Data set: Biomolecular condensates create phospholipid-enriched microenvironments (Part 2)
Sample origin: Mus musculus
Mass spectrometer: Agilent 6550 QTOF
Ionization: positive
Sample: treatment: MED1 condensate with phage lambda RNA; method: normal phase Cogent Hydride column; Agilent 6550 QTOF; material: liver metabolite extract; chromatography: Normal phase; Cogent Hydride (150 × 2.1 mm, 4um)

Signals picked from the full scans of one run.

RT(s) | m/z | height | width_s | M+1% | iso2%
91 | 498.3 | 4.2e4 | 4 | - | -
91 | 267.1 | 4.0e4 | 8 | - | -
91 | 105.1 | 3.9e4 | 6 | - | -
92 | 348.3 | 1.4e5 | 6 | 29 | -
92 | 448.4 | 5.3e4 | 4 | - | -
92 | 319.3 | 4.9e4 | 5 | 34 | -
92 | 301.2 | 4.0e4 | 7 | - | -
92 | 324.3 | 3.4e4 | 4 | - | -
92 | 326.3 | 3.4e4 | 6 | - | -
93 | 368.3 | 3.7e5 | 9 | 25 | -
93 | 366.3 | 1.7e5 | 9 | 7 | -
93 | 384.3 | 1.2e5 | 10 | - | -
93 | 422.4 | 8.4e4 | 5 | 31 | -
93 | 298.3 | 6.1e4 | 6 | - | -
93 | 367.3 | 3.9e4 | 7 | - | -
93 | 333.2 | 3.7e4 | 5 | - | -
93 | 239.2 | 3.5e4 | 9 | - | -
94 | 370.3 | 5.5e5 | 6 | 26 | 5
94 | 350.3 | 2.1e5 | 8 | 29 | -
94 | 400.3 | 1.4e5 | 6 | 24 | -
94 | 376.3 | 1.1e5 | 4 | - | -
94 | 296.3 | 5.9e4 | 5 | - | -
94 | 297.2 | 5.5e4 | 12 | 27 | -
94 | 313.3 | 4.7e4 | 11 | - | -
94 | 301.2 | 3.8e4 | 10 | - | -
95 | 394.4 | 1.9e5 | 6 | 29 | -
95 | 256.2 | 1.5e5 | 6 | 21 | 25
95 | 402.3 | 6.7e4 | 6 | 27 | -
95 | 377.3 | 6.3e4 | 6 | - | -
95 | 382.3 | 5.0e4 | 12 | 41 | -
95 | 299.3 | 5.0e4 | 7 | - | -
95 | 420.3 | 4.5e4 | 4 | - | -
95 | 428.4 | 4.4e4 | 11 | 31 | -
95 | 492.4 | 4.4e4 | 4 | - | -
95 | 97.1 | 4.1e4 | 19 | - | -
95 | 311.3 | 3.7e4 | 14 | - | -
95 | 327.3 | 3.5e4 | 7 | 33 | -
96 | 372.3 | 2.9e5 | 5 | 22 | -
96 | 386.3 | 2.4e5 | 10 | 27 | 8
96 | 380.3 | 6.5e4 | 5 | 20 | -
96 | 280.3 | 5.2e4 | 8 | - | -
96 | 109.1 | 3.9e4 | 12 | - | -
97 | 382.0 | 9.8e4 | 14 | 14 | -
97 | 458.4 | 3.8e4 | 5 | - | -
97 | 347.2 | 3.5e4 | 6 | - | -
98 | 466.4 | 1.6e5 | 5 | 33 | -
98 | 305.2 | 9.1e4 | 5 | 20 | -
98 | 420.3 | 7.7e4 | 4 | - | -
98 | 287.2 | 6.1e4 | 6 | - | -
98 | 286.2 | 5.3e4 | 6 | - | -
98 | 401.2 | 4.9e4 | 6 | - | -
98 | 283.1 | 4.7e4 | 10 | - | -
98 | 384.0 | 4.0e4 | 14 | - | -
99 | 438.4 | 3.2e5 | 5 | 25 | -
99 | 214.2 | 2.4e5 | 5 | 15 | -
99 | 59.1 | 1.0e5 | 14 | - | -
99 | 388.3 | 7.9e4 | 6 | - | -
99 | 272.2 | 7.7e4 | 12 | 23 | -
99 | 437.4 | 5.7e4 | 5 | - | -
99 | 452.4 | 5.4e4 | 5 | - | -
99 | 240.2 | 4.3e4 | 7 | - | -
100 | 251.0 | 5.3e5 | 10 | 3 | -
100 | 181.0 | 2.0e5 | 5 | - | -
100 | 424.4 | 1.3e5 | 4 | 29 | -
100 | 654.3 | 7.8e4 | 15 | 42 | -
100 | 279.1 | 5.2e4 | 4 | - | -
100 | 239.1 | 4.7e4 | 4 | - | -
100 | 183.1 | 4.1e4 | 11 | - | -
100 | 552.4 | 3.9e4 | 4 | - | -
100 | 502.3 | 3.8e4 | 5 | - | -
101 | 510.4 | 2.1e5 | 4 | 30 | -
101 | 488.4 | 1.1e5 | 4 | - | -
101 | 362.1 | 7.2e4 | 4 | - | -
101 | 258.2 | 7.0e4 | 7 | - | -
101 | 200.2 | 6.6e4 | 4 | - | -
101 | 453.4 | 6.3e4 | 3 | - | -
101 | 496.4 | 5.6e4 | 4 | - | -
101 | 359.3 | 4.8e4 | 7 | 32 | -
102 | 526.4 | 3.9e5 | 4 | - | -
102 | 570.5 | 2.7e5 | 3 | - | -
102 | 554.5 | 1.9e5 | 4 | 21 | -
102 | 598.5 | 1.4e5 | 4 | - | -
102 | 468.4 | 1.4e5 | 3 | - | -
102 | 216.2 | 1.4e5 | 3 | 9 | -
102 | 512.4 | 1.3e5 | 4 | - | -
102 | 540.4 | 7.1e4 | 3 | - | -
102 | 596.5 | 5.0e4 | 3 | - | -
102 | 291.2 | 4.6e4 | 5 | - | -
102 | 256.2 | 4.5e4 | 4 | - | -
102 | 440.4 | 4.1e4 | 5 | - | -
102 | 538.3 | 3.9e4 | 4 | - | -
103 | 533.3 | 2.0e6 | 4 | 27 | 8
103 | 480.3 | 1.3e6 | 4 | 26 | 26
103 | 498.3 | 6.7e5 | 4 | 30 | 9
103 | 315.1 | 5.9e5 | 5 | 12 | -
103 | 516.3 | 5.4e5 | 4 | 30 | -
103 | 462.3 | 2.6e5 | 4 | 31 | 28
103 | 210.1 | 2.0e5 | 3 | - | -
103 | 554.3 | 1.4e5 | 4 | 28 | -
103 | 531.3 | 1.2e5 | 4 | - | -
103 | 264.1 | 1.1e5 | 12 | - | -
103 | 514.3 | 1.1e5 | 4 | - | -
103 | 516.2 | 9.1e4 | 5 | 28 | -
103 | 642.5 | 7.9e4 | 4 | - | -
103 | 556.4 | 7.4e4 | 4 | - | -
104 | 728.6 | 4.3e4 | 4 | - | -
105 | 292.1 | 3.9e5 | 51 | - | -
105 | 808.4 | 1.2e5 | 7 | 38 | -
105 | 59.1 | 7.7e4 | 13 | - | -
106 | 307.1 | 8.8e6 | 17 | 12 | 2
106 | 614.5 | 1.5e5 | 6 | 34 | -
106 | 329.1 | 9.3e4 | 12 | - | -
106 | 257.2 | 6.9e4 | 7 | - | -
106 | 174.1 | 4.1e4 | 15 | - | -
106 | 385.1 | 3.7e4 | 19 | - | -
106 | 345.1 | 3.6e4 | 11 | - | -
107 | 600.5 | 6.7e4 | 5 | - | -
107 | 686.5 | 6.3e4 | 5 | - | -
107 | 678.5 | 3.6e4 | 4 | - | -
108 | 772.6 | 8.0e4 | 5 | - | -
110 | 658.5 | 1.4e5 | 6 | 38 | -
112 | 644.5 | 3.7e4 | 8 | - | -
113 | 331.1 | 2.5e5 | 137 | 13 | -
114 | 145.1 | 3.5e4 | 84 | - | -
115 | 816.6 | 3.8e4 | 10 | 49 | -
117 | 89.1 | 2.1e5 | 47 | - | -
117 | 227.2 | 5.5e4 | 39 | - | -
117 | 419.1 | 4.4e4 | 36 | - | -
121 | 241.2 | 6.6e4 | 22 | - | -
121 | 702.5 | 4.4e4 | 20 | 39 | -
122 | 269.2 | 7.2e4 | 26 | - | -
123 | 213.2 | 4.1e4 | 49 | - | -
124 | 241.2 | 5.6e4 | 22 | - | -
125 | 315.3 | 3.6e4 | 23 | - | -
126 | 283.2 | 5.1e4 | 118 | - | -
126 | 285.2 | 4.5e4 | 117 | - | -
126 | 271.2 | 4.4e4 | 122 | - | -
127 | 201.1 | 1.3e5 | 72 | 19 | -
127 | 255.2 | 6.9e4 | 24 | 22 | -
127 | 609.1 | 6.0e4 | 102 | - | -
127 | 255.2 | 5.8e4 | 47 | 25 | -
127 | 227.2 | 5.5e4 | 30 | - | -
127 | 285.2 | 5.5e4 | 102 | - | -
127 | 299.3 | 5.4e4 | 44 | - | -
127 | 297.3 | 5.3e4 | 45 | - | -
127 | 327.3 | 4.8e4 | 47 | - | -
127 | 257.2 | 4.4e4 | 47 | - | -
127 | 341.3 | 4.3e4 | 59 | - | -
127 | 311.3 | 3.8e4 | 118 | - | -
127 | 308.2 | 3.6e4 | 18 | - | -
127 | 272.2 | 3.6e4 | 22 | - | -
127 | 327.3 | 3.6e4 | 118 | - | -
127 | 243.2 | 3.5e4 | 45 | - | -
128 | 313.3 | 5.8e4 | 48 | - | -
129 | 241.2 | 6.8e4 | 101 | - | -
131 | 283.3 | 4.8e4 | 28 | - | -
131 | 325.3 | 3.5e4 | 111 | - | -
132 | 415.2 | 8.2e4 | 44 | 19 | -
132 | 114.1 | 3.4e4 | 19 | - | -
137 | 244.2 | 2.1e5 | 34 | - | -
137 | 227.2 | 5.9e4 | 44 | - | -
138 | 113.0 | 3.5e4 | 13 | - | -
143 | 212.2 | 8.8e4 | 38 | - | -
143 | 230.2 | 7.5e4 | 47 | - | -
144 | 250.1 | 1.0e6 | 23 | 12 | -
145 | 213.2 | 4.4e4 | 39 | - | -
153 | 537.3 | 8.9e4 | 19 | - | -
159 | 123.1 | 1.1e7 | 19 | 6 | -
159 | 373.0 | 1.4e5 | 17 | - | -
159 | 759.4 | 4.2e4 | 18 | 48 | -
161 | 353.2 | 5.2e4 | 126 | - | -
162 | 391.3 | 3.8e4 | 117 | - | -
164 | 298.1 | 2.3e5 | 26 | - | -
166 | 227.2 | 5.2e4 | 72 | - | -
166 | 213.2 | 4.2e4 | 69 | - | -
168 | 255.2 | 6.2e4 | 90 | - | -
168 | 315.3 | 3.4e4 | 28 | - | -
169 | 283.3 | 4.5e4 | 94 | - | -
171 | 299.3 | 5.0e4 | 81 | - | -
174 | 176.1 | 7.6e4 | 12 | - | -
174 | 158.1 | 5.2e4 | 12 | - | -
182 | 638.1 | 6.5e4 | 128 | 32 | -
185 | 61.0 | 2.7e5 | 19 | - | -
186 | 901.2 | 6.9e4 | 113 | - | -
187 | 195.1 | 1.4e5 | 16 | - | -
191 | 930.2 | 9.2e4 | 90 | 39 | -
199 | 139.1 | 1.4e5 | 19 | - | -
199 | 121.1 | 7.6e4 | 19 | - | -
204 | 89.1 | 1.8e5 | 69 | - | -
212 | 269.2 | 5.3e4 | 23 | - | -
212 | 153.0 | 4.6e4 | 17 | - | -
223 | 137.0 | 1.4e6 | 23 | 6 | -
223 | 269.1 | 3.2e5 | 25 | 13 | -
224 | 537.2 | 1.6e5 | 17 | 27 | -
224 | 239.2 | 1.1e5 | 18 | - | -
224 | 256.2 | 3.4e4 | 14 | - | -
227 | 906.2 | 4.1e4 | 19 | - | -
230 | 159.1 | 3.7e4 | 57 | - | -
232 | 189.1 | 1.5e5 | 120 | - | -
238 | 268.1 | 2.7e5 | 17 | - | -
